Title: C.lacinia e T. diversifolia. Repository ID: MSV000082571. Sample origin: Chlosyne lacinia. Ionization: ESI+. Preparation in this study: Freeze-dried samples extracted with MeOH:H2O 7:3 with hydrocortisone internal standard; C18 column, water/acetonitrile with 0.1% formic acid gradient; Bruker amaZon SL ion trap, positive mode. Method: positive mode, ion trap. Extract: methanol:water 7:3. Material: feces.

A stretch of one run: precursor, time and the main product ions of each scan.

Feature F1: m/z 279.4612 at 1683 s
149.106	34
201.105	24
205.117	26
205.260	5
219.096	100
223.066	6
243.304	4
261.239	5

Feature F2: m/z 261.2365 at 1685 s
155.148	15
183.210	8
186.055	19
199.102	9
201.185	22
203.121	18
215.176	99
219.148	19
242.274	21
243.190	100

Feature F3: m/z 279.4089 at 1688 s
149.142	30
167.211	3
201.151	9
205.123	21
219.128	100
223.090	4
243.244	2
261.145	3

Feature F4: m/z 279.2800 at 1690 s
149.104	41
167.148	2
201.133	21
205.178	25
219.143	100
260.297	2

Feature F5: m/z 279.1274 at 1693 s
135.148	2
149.144	62
165.148	2
167.132	4
201.198	12
204.976	17
205.181	12
219.117	100
223.242	3
273.929	3

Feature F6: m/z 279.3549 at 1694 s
149.095	29
179.086	2
187.179	3
194.054	3
201.090	14
205.166	14
214.961	3
219.111	100
237.100	2
260.206	3

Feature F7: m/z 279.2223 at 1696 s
149.132	54
166.179	3
191.163	2
201.195	14
205.165	17
219.116	100
220.961	4
264.055	3

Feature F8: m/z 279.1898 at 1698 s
116.083	3
149.115	87
167.115	13
201.205	14
204.211	4
205.172	58
219.153	100
260.273	4

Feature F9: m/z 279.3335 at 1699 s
149.118	51
177.148	3
195.117	3
201.111	13
205.071	17
210.978	8
219.138	100
223.119	2

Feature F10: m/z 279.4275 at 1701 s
149.144	45
167.055	4
201.045	7
205.037	23
205.246	5
219.100	100
221.126	13
223.178	5
243.148	4
255.929	4

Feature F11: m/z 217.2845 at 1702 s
81.178	24
109.242	100
157.179	68
175.898	71
189.208	19
198.274	20

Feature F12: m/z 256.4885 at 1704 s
144.178	8
172.117	2
177.179	3
187.054	4
237.242	5
239.266	100

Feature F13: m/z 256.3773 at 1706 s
84.902	5
123.148	8
158.208	12
185.117	4
195.148	9
200.184	6
228.041	5
239.225	100

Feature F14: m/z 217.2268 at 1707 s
152.142	5
175.023	54
176.179	100
198.180	23

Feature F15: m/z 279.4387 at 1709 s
149.105	27
162.961	3
201.096	15
205.138	15
209.242	2
219.144	100
220.980	3

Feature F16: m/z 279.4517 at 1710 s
146.180	7
149.123	58
173.095	12
201.135	25
205.161	29
210.898	4
219.128	100
221.213	10
223.117	7
261.328	10

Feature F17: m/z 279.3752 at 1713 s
149.096	40
201.118	17
205.107	21
215.180	3
219.125	100
223.179	2
237.211	4

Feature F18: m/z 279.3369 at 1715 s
149.131	24
167.148	4
191.222	6
205.112	23
219.131	100
261.180	2

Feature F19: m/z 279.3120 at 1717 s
149.130	29
164.086	4
171.117	3
201.159	12
205.115	13
219.136	100
223.122	3
237.273	3
254.929	2
260.085	2

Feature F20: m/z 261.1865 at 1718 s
91.117	9
132.022	7
173.110	32
183.179	22
187.194	21
202.211	23
215.188	100
233.179	8
242.179	38
243.197	55

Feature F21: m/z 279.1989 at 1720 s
149.135	34
171.147	3
187.180	2
201.108	18
205.119	14
219.148	100
233.264	3
234.930	2

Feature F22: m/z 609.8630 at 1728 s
609.424	100
609.625	11

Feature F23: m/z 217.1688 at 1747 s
176.054	41
188.180	100
192.994	20
194.741	25

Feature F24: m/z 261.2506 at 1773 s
108.116	3
112.148	5
171.179	6
197.166	27
201.185	7
203.185	41
215.202	100
242.304	12
243.152	97
258.117	10

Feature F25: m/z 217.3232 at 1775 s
81.086	63
134.929	23
176.097	100
198.054	62

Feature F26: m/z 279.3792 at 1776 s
145.179	3
149.100	41
167.148	4
172.992	3
176.086	3
191.238	10
201.100	22
205.157	31
210.211	4
219.125	100

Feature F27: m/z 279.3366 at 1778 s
149.154	43
167.095	6
195.117	3
201.063	22
205.090	6
208.055	8
219.120	100
220.148	2
223.239	13

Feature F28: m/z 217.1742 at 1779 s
174.180	6
175.038	100
176.020	3
193.148	15

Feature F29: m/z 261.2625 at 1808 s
130.084	4
145.044	31
173.086	25
215.149	100
225.255	38
233.264	30
243.244	36

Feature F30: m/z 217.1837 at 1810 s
174.148	28
175.015	100
176.180	15
189.241	26
193.050	20

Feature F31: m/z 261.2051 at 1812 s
105.086	19
163.054	17
173.193	60
215.171	100
218.148	12
219.170	31
220.023	10
225.208	35
241.929	8
243.182	66

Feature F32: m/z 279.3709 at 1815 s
149.068	24
181.148	2
193.992	4
201.052	7
205.069	11
219.115	100

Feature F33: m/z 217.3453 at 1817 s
149.053	55
175.932	40
176.177	100
176.928	37

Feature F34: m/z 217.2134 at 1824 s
172.023	42
175.099	100

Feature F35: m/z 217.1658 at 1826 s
175.024	100
175.212	10
194.054	14
198.210	5
210.898	21

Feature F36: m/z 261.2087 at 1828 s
154.125	35
183.179	7
187.117	12
197.180	16
199.142	8
215.131	100
225.117	19
233.085	17
241.023	8
243.175	32

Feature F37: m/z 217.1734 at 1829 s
174.117	14
175.047	100
176.014	33
193.179	16
201.023	21

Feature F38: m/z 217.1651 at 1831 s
81.083	7
175.103	100
176.105	71

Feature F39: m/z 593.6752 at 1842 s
593.392	100
593.558	12
593.789	1

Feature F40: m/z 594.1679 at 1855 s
515.336	12
519.399	13
533.356	100
575.399	9

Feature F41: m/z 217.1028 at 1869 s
149.020	2
171.117	19
175.004	100
176.179	8
193.050	46
194.803	7
198.148	24

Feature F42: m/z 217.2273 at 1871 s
81.079	39
157.145	10
175.028	100
176.017	3

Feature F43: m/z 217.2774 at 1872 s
81.238	63
175.027	100
177.117	91
198.147	8

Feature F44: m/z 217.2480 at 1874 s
143.137	8
175.964	100
198.242	95

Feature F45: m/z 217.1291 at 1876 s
175.180	76
183.148	100

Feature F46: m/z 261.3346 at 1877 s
169.211	19
172.179	8
203.103	17
215.070	40
217.066	44
243.185	100

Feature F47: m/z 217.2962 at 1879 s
133.179	67
175.982	100
176.238	17

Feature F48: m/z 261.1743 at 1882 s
105.086	16
153.179	6
161.177	2
178.929	8
199.209	7
201.054	20
215.152	100
243.179	21

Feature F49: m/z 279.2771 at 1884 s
149.079	18
191.054	27
201.109	30
204.887	21
205.141	18
210.959	4
219.108	100
237.929	3
243.211	4

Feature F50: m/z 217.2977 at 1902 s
147.179	17
162.147	11
170.117	36
172.142	6
176.086	100
177.022	9
198.114	11

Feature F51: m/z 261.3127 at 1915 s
138.180	16
173.211	19
175.148	7
201.210	8
203.023	7
215.135	100
217.247	7
225.181	10
242.305	9
243.063	7

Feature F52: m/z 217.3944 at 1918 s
81.210	25
171.083	17
198.304	100

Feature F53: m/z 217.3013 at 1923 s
134.148	100
148.990	66
176.898	64

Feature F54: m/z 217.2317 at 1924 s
174.973	100
176.048	6
180.961	30
192.835	43
199.086	81

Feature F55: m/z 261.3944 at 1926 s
144.179	22
153.147	9
187.117	15
215.143	80
217.242	42
238.239	8
243.248	100
244.205	2

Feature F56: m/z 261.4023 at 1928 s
197.179	20
215.120	88
217.211	79
243.121	100

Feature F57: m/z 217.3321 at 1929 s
81.180	16
177.054	25
214.591	100

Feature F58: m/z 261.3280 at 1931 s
199.204	3
201.117	41
215.167	36
225.179	23
243.183	100

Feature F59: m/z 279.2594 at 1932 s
149.067	44
201.073	15
205.162	14
219.137	100
223.117	7
251.024	2
260.242	6
261.175	8

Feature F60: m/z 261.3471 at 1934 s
173.147	6
197.211	20
199.117	16
213.179	18
215.151	39
220.054	12
243.148	100

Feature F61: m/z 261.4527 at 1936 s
81.080	2
145.054	39
153.055	23
173.142	3
187.086	29
199.117	45
201.086	19
215.133	67
217.273	32
243.175	100

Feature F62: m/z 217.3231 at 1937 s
81.209	83
159.053	100

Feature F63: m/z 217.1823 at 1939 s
81.143	2
175.028	100
194.211	11

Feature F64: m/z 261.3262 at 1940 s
142.898	34
176.086	27
203.187	23
215.251	36
217.023	23
243.152	100

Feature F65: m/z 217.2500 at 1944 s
81.148	100
127.211	20
175.210	89
193.148	58

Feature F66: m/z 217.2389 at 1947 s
158.991	36
174.054	85
174.961	56
176.054	100

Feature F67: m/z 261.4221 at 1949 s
99.934	22
135.084	25
215.203	54
218.148	37
225.117	40
233.086	52
237.867	44
243.211	51
250.930	100
258.961	84

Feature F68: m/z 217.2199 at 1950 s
134.209	10
175.148	33
187.242	100

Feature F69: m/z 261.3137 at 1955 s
159.054	27
177.145	8
191.237	4
201.180	15
203.148	65
215.024	25
243.031	77
243.229	100

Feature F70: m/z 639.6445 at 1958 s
639.404	100
639.584	14
639.758	1

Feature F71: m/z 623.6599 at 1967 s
623.414	100
623.596	10

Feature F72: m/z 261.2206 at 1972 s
157.148	63
173.211	28
175.207	2
199.055	52
201.090	81
215.055	56
217.210	30
225.148	30
243.208	100

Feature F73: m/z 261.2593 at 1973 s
177.179	9
199.116	11
214.148	15
215.180	100
233.086	43
234.023	14
243.164	51
258.928	4

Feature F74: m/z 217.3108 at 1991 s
81.174	100

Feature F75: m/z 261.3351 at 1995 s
158.947	3
171.084	15
215.161	100
233.272	21

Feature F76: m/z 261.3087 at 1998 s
165.146	11
203.148	19
214.992	100
215.252	60
225.023	75
243.148	71

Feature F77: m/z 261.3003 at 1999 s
149.146	6
173.180	65
199.210	42
201.117	62
203.055	100
215.148	85
243.272	21

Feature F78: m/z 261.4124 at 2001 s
137.148	16
203.147	10
215.057	38
219.960	6
225.211	34
233.241	15
243.208	100

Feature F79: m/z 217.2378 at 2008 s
81.100	49
91.240	6
119.304	32
175.054	39
176.180	100

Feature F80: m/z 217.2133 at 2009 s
81.125	2
174.992	100
192.992	91

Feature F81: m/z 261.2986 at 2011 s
159.179	35
189.113	3
215.131	82
225.055	26
236.179	21
243.193	100

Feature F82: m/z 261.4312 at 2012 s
176.054	45
201.210	15
215.102	48
225.273	56
243.156	100
244.163	52

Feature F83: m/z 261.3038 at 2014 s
149.114	21
173.086	51
187.084	10
215.023	20
225.148	18
243.214	100

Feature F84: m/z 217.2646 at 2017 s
91.147	14
176.930	100

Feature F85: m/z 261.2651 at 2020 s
171.210	16
203.055	19
210.023	21
215.271	100
219.209	5
234.210	10

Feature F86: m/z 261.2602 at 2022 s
215.221	100
225.149	13
243.064	53

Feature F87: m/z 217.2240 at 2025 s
81.178	28
85.336	42
188.086	38
193.992	100

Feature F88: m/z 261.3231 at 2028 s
125.021	5
146.114	5
175.961	6
199.147	10
220.023	37
225.116	8
243.143	100

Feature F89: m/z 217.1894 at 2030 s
149.054	28
156.241	56
174.964	94
201.086	100

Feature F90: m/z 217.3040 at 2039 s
81.129	100
148.986	13
159.116	54
199.209	13

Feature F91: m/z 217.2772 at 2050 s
81.171	100
149.081	5
175.087	8

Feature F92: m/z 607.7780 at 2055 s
607.434	100
607.610	18

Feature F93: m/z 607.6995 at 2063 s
607.434	100
607.597	10
607.814	1

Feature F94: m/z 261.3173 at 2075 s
119.023	78
173.210	22
189.053	41
199.242	100
215.053	34
243.180	43

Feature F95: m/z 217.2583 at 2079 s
80.950	4
91.114	27
176.023	100
177.022	65

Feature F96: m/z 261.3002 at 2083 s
135.179	23
155.147	6
173.179	24
199.242	11
201.148	6
215.106	33
243.098	100

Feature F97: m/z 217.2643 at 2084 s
161.273	100
176.023	38
177.054	29

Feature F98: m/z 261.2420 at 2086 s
121.147	21
157.180	13
199.180	29
215.180	34
218.180	22
219.992	30
243.056	100

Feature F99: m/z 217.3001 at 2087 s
188.303	100

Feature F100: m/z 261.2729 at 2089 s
197.242	88
243.186	100

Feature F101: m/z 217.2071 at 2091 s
81.111	5
129.930	100
175.086	72
175.868	37

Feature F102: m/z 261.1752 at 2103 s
131.178	20
175.023	84
201.336	43
215.179	47
243.086	100

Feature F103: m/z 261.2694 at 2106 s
125.116	13
201.148	31
215.048	3
220.055	39
242.271	12
243.137	100

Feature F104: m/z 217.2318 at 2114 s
172.271	100

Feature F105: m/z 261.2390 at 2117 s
243.211	100

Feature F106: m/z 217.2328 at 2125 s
175.052	100
189.398	89
196.018	14

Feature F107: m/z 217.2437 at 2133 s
175.073	100

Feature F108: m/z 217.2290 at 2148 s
81.017	20
175.024	100

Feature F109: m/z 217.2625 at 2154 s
158.148	100
174.992	80
198.264	92

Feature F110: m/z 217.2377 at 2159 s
81.167	100
149.011	74

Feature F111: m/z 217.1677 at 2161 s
81.136	100

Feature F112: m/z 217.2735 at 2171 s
81.123	100

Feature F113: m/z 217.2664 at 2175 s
81.139	25
172.179	100

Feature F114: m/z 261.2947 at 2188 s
175.930	100
193.896	15
243.211	43

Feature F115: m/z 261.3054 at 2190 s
193.961	81
242.461	100
243.211	78

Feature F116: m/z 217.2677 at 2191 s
81.175	89
149.023	100
157.055	45

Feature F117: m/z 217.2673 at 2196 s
89.271	100

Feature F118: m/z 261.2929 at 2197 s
218.272	100
242.302	40
